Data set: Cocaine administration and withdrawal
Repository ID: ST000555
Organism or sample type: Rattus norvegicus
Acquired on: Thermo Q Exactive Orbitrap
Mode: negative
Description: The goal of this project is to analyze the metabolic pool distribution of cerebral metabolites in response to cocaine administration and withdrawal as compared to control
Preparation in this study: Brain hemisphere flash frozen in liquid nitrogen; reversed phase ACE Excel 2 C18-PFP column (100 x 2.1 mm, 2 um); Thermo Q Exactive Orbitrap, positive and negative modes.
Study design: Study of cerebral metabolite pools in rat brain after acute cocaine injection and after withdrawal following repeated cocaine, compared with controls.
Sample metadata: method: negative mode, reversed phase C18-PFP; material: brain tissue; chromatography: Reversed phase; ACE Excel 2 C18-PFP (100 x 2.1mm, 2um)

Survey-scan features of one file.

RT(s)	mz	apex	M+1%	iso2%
170	750.0	1.6e4	45	-
170	359.1	1.3e4	-	-
170	522.1	1.3e4	33	-
170	492.4	1.2e4	-	-
170	515.3	9.6e3	37	-
170	574.2	9.3e3	40	27
170	887.2	7.6e3	-	-
170	868.2	6.7e3	-	-
170	524.2	6.5e3	-	-
170	889.6	6.1e3	-	-
170	888.6	5.7e3	-	-
170	793.7	5.7e3	-	-
171	953.2	8.9e3	-	-
171	814.3	6.2e3	-	-
171	445.2	5.8e3	-	-
171	206.0	2.5e4	-	-
171	939.4	2.1e4	65	21
171	511.4	7.1e3	-	-
171	162.1	6.2e3	-	-
172	699.1	2.0e4	39	21
172	543.4	1.3e4	39	-
172	300.2	7.3e3	-	-
172	721.2	6.7e3	-	-
172	794.2	5.5e3	-	-
172	350.2	1.2e4	19	-
172	388.1	1.0e4	-	-
172	267.1	8.8e3	-	-
172	465.1	7.0e3	-	-
172	466.1	6.2e3	-	-
172	901.8	6.1e3	-	-
172	494.8	2.7e4	27	-
172	441.3	2.2e4	35	-
172	734.9	1.7e4	-	-
172	340.2	1.4e4	-	-
172	899.9	1.3e4	-	-
172	318.2	9.7e3	-	-
172	863.9	9.6e3	-	-
172	238.1	8.4e3	-	-
172	732.4	7.9e3	-	-
172	240.2	7.9e3	-	-
